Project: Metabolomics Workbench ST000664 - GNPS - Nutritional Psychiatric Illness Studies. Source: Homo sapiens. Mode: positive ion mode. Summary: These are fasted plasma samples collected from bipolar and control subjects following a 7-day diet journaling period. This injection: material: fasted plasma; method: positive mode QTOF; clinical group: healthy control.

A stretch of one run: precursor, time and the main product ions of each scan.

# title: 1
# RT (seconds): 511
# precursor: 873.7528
mz | relative abundance
184.0737 | 17
815.7022 | 100
873.7532 | 15
$$$$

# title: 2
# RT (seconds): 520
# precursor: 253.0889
mz | relative abundance
59.0632 | 48
88.9372 | 3
114.9526 | 2
116.9685 | 67
134.9784 | 6
152.9881 | 2
195.0369 | 100
253.0902 | 12
$$$$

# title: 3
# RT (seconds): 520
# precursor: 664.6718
mz | relative abundance
59.0626 | 15
217.0168 | 1
266.2754 | 1
278.2856 | 4
279.2869 | 5
280.2905 | 2
296.3003 | 1
369.3521 | 1
395.2701 | 1
440.2073 | 1
495.2732 | 1
496.2657 | 1
552.3200 | 2
552.3522 | 1
584.4639 | 1
606.5894 | 1
606.6021 | 1
606.6288 | 1
608.3950 | 4
628.6382 | 1
629.5455 | 7
646.5458 | 1
646.6404 | 24
647.5488 | 6
662.4831 | 1
662.5360 | 1
664.6699 | 100
$$$$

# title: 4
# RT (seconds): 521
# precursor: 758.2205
mz | relative abundance
125.0001 | 1
147.0651 | 2
149.0448 | 1
184.0730 | 28
207.0321 | 1
221.0851 | 2
267.0022 | 1
281.0519 | 15
295.1047 | 1
299.0702 | 1
326.9596 | 1
326.9755 | 1
341.0185 | 7
355.0673 | 4
415.0379 | 4
429.0907 | 8
503.1079 | 11
756.1511 | 1
758.2177 | 100
$$$$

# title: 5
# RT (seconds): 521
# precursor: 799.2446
mz | relative abundance
59.0625 | 4
184.0745 | 8
217.0183 | 46
411.0454 | 100
587.0610 | 6
605.0728 | 31
799.2468 | 52
$$$$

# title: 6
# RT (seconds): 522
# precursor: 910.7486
mz | relative abundance
184.0733 | 7
595.4703 | 10
597.4866 | 9
599.5096 | 4
615.4743 | 2
838.6805 | 4
852.6829 | 100
875.7137 | 92
892.7271 | 3
910.7350 | 90
$$$$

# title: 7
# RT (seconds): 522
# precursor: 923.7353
mz | relative abundance
59.0625 | 2
655.6210 | 4
729.5674 | 2
758.5840 | 2
778.6143 | 4
779.6103 | 21
837.6709 | 5
838.6814 | 78
841.7084 | 3
861.6755 | 3
863.5822 | 2
923.7386 | 100
$$$$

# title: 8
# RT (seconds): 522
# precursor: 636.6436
mz | relative abundance
252.2686 | 4
264.2696 | 44
278.2849 | 3
282.2811 | 7
588.6095 | 3
600.6116 | 11
618.6209 | 100
$$$$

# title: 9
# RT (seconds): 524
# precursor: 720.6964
mz | relative abundance
59.0624 | 8
184.0747 | 2
369.3478 | 2
579.5352 | 15
579.5750 | 1
590.4822 | 1
644.6372 | 4
662.6400 | 1
703.5662 | 1
718.3799 | 1
720.6969 | 100
$$$$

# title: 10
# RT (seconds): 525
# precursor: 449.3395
mz | relative abundance
59.0626 | 100
59.9041 | 2
116.9684 | 7
195.0354 | 16
196.0387 | 10
197.0432 | 3
253.0906 | 2
254.0963 | 11
255.0815 | 4
391.0704 | 7
410.3339 | 5
419.3008 | 5
419.3253 | 4
428.3391 | 4
428.8437 | 4
432.3287 | 4
449.3413 | 55
$$$$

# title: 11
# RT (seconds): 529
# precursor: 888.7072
mz | relative abundance
59.0617 | 7
195.0351 | 32
253.0889 | 100
262.2270 | 5
572.5259 | 7
573.4903 | 36
574.5049 | 5
575.4966 | 13
591.4952 | 18
593.4966 | 7
597.4830 | 15
598.5010 | 6
599.5035 | 8
600.5054 | 6
694.6617 | 4
694.6915 | 8
747.4975 | 9
781.5981 | 6
801.5150 | 6
806.5574 | 13
826.4937 | 15
830.7294 | 32
835.6981 | 7
852.6921 | 2
852.7169 | 2
853.7168 | 94
871.7365 | 11
875.6662 | 4
876.6563 | 9
888.7194 | 37
$$$$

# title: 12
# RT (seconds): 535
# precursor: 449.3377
mz | relative abundance
59.0624 | 100
59.0910 | 9
195.0329 | 25
255.0052 | 19
346.9244 | 2
387.0886 | 9
407.3878 | 5
410.3310 | 11
428.3416 | 2
449.3339 | 74
$$$$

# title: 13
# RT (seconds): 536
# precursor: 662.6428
mz | relative abundance
248.2354 | 8
250.2563 | 3
262.2546 | 41
264.2747 | 13
280.2625 | 12
369.3517 | 3
382.4111 | 4
626.6130 | 8
626.6513 | 3
644.6284 | 100
644.6540 | 36
660.6144 | 4
662.6428 | 98
$$$$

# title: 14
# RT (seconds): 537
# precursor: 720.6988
mz | relative abundance
59.0628 | 9
184.0724 | 16
189.1607 | 3
205.1982 | 3
317.2084 | 6
339.2935 | 2
369.3301 | 2
369.3529 | 60
579.5366 | 91
579.5629 | 29
605.5376 | 12
605.5630 | 5
685.5495 | 8
685.5735 | 6
685.6160 | 33
720.6982 | 100
$$$$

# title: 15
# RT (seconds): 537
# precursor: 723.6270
mz | relative abundance
59.0621 | 16
264.2581 | 7
323.2388 | 4
369.3485 | 1
369.3600 | 4
370.3499 | 4
529.2518 | 3
608.5327 | 6
608.5737 | 30
632.6232 | 3
632.6364 | 9
632.6612 | 3
663.4697 | 2
663.5169 | 11
706.4970 | 47
706.5331 | 21
723.6226 | 100
$$$$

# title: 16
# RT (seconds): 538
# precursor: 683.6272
mz | relative abundance
59.0620 | 27
81.0698 | 3
215.1787 | 8
216.1839 | 8
233.2351 | 4
284.2469 | 13
301.2940 | 7
311.2725 | 2
367.3374 | 11
368.3350 | 47
368.3546 | 10
382.2973 | 5
383.3152 | 18
383.3273 | 13
384.3344 | 16
385.3496 | 70
386.3548 | 100
409.3318 | 8
409.3618 | 5
410.3342 | 19
410.3590 | 5
467.4155 | 8
577.5029 | 18
578.5095 | 9
578.5417 | 17
579.5471 | 9
665.6619 | 28
665.6830 | 15
$$$$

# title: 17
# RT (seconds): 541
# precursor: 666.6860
mz | relative abundance
59.0627 | 11
161.1325 | 1
264.2672 | 1
281.2443 | 1
311.2943 | 2
316.3271 | 1
369.3503 | 14
590.6290 | 1
607.5285 | 1
607.5677 | 4
608.6343 | 1
618.6401 | 1
630.6329 | 1
630.6577 | 2
631.5601 | 2
631.5739 | 1
648.6272 | 5
648.6559 | 2
648.6861 | 2
664.5432 | 1
666.6843 | 100
$$$$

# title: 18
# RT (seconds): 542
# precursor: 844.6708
mz | relative abundance
116.9678 | 5
184.0732 | 48
185.0759 | 6
195.0362 | 100
632.6372 | 5
786.6023 | 21
826.7225 | 3
827.6852 | 2
$$$$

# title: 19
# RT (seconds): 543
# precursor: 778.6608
mz | relative abundance
184.0721 | 3
209.0102 | 3
221.0478 | 13
237.0429 | 7
461.2920 | 6
473.3299 | 18
489.3273 | 4
491.3425 | 9
547.4772 | 2
575.5059 | 4
654.6284 | 2
672.6452 | 2
710.3768 | 4
713.5667 | 3
719.4620 | 3
725.6089 | 9
731.5957 | 4
743.6199 | 82
760.6392 | 3
760.6703 | 2
761.6290 | 20
778.6602 | 100
$$$$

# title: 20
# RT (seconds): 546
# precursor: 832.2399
mz | relative abundance
147.0625 | 1
184.0744 | 4
185.0760 | 1
186.0792 | 1
221.0832 | 5
225.0380 | 1
267.0012 | 1
281.0526 | 8
285.0109 | 1
295.0968 | 1
299.0595 | 1
341.0220 | 3
355.0717 | 22
369.1240 | 3
400.9868 | 1
415.0347 | 4
429.0679 | 2
429.0897 | 3
503.0924 | 1
503.1151 | 2
577.1302 | 2
649.5118 | 2
649.5443 | 1
773.4925 | 2
776.5985 | 1
797.6235 | 1
832.2380 | 100
$$$$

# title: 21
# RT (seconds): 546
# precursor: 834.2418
mz | relative abundance
184.0721 | 4
185.0728 | 1
221.0856 | 4
266.9885 | 2
281.0467 | 4
281.0606 | 3
282.0506 | 3
283.0462 | 2
341.0247 | 3
343.0187 | 2
355.0730 | 10
356.0608 | 2
356.0789 | 3
357.0735 | 7
415.0566 | 1
417.0467 | 2
429.0930 | 2
431.0889 | 2
503.1117 | 3
505.0808 | 1
505.1110 | 1
547.4751 | 1
549.4847 | 1
575.5334 | 1
579.1042 | 1
579.1365 | 2
649.5066 | 2
650.5871 | 2
651.5269 | 1
651.5420 | 1
774.5861 | 2
774.5978 | 1
775.5668 | 5
775.5814 | 1
776.6575 | 3
834.2407 | 100
$$$$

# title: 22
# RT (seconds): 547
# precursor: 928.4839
mz | relative abundance
59.0632 | 6
184.0720 | 1
295.1290 | 1
734.5742 | 2
745.6840 | 1
779.5314 | 1
815.3729 | 1
843.4357 | 1
843.5444 | 1
868.5947 | 1
868.7590 | 1
869.6341 | 10
870.4029 | 1
870.4253 | 6
870.4633 | 1
870.7060 | 4
901.4872 | 19
928.4827 | 100
$$$$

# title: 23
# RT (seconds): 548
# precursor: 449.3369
mz | relative abundance
59.0624 | 100
116.9642 | 7
195.0338 | 10
217.0127 | 4
254.0900 | 2
255.0916 | 24
449.3345 | 86
$$$$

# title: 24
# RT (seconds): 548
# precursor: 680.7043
mz | relative abundance
59.0624 | 11
135.1124 | 2
161.1316 | 2
175.1430 | 2
365.3114 | 2
367.3284 | 7
367.3491 | 3
369.3500 | 58
383.3343 | 2
398.3433 | 3
427.0217 | 2
439.2163 | 4
441.2744 | 3
495.2674 | 25
551.3288 | 24
607.3646 | 4
607.3919 | 14
622.6367 | 3
635.6498 | 3
645.5533 | 14
645.5809 | 8
647.4517 | 6
662.6406 | 3
662.6620 | 2
662.6838 | 3
663.4576 | 84
663.5634 | 2
680.7041 | 100
$$$$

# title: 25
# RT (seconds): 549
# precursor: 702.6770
mz | relative abundance
59.0640 | 17
123.1121 | 2
184.0728 | 9
184.0843 | 3
317.2145 | 16
333.2004 | 12
364.3567 | 6
369.3510 | 42
371.1024 | 8
372.2479 | 4
503.3018 | 12
582.5367 | 8
582.5630 | 8
642.5070 | 8
684.5883 | 6
685.5436 | 36
702.6821 | 100
$$$$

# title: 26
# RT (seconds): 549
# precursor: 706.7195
mz | relative abundance
59.0631 | 9
59.0720 | 1
135.1140 | 1
184.0750 | 11
184.0920 | 1
259.2463 | 2
322.2780 | 8
339.2873 | 5
367.3299 | 8
369.3501 | 33
384.3269 | 3
385.3476 | 20
407.3532 | 1
647.5501 | 7
648.4680 | 2
671.5964 | 17
688.6008 | 6
688.6767 | 1
689.5974 | 17
706.7159 | 100
$$$$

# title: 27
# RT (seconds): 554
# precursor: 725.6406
mz | relative abundance
59.0632 | 17
195.0395 | 1
370.3604 | 2
531.2917 | 1
542.4948 | 7
666.4870 | 8
725.6406 | 100
$$$$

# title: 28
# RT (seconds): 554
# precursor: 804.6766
mz | relative abundance
184.0730 | 14
264.2902 | 1
493.4328 | 1
523.4677 | 1
573.4895 | 2
575.5011 | 1
603.5450 | 1
621.4918 | 6
744.6097 | 1
745.4476 | 2
745.4737 | 3
746.6086 | 2
787.5795 | 1
804.6830 | 100
$$$$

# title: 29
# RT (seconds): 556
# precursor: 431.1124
mz | relative abundance
116.9678 | 16
134.9782 | 3
152.9886 | 2
195.0358 | 73
237.0831 | 100
431.1100 | 10
$$$$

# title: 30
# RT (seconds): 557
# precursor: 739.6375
mz | relative abundance
59.0625 | 7
440.4025 | 3
467.3930 | 5
550.4738 | 3
680.6203 | 100
681.6255 | 28
739.6307 | 55
$$$$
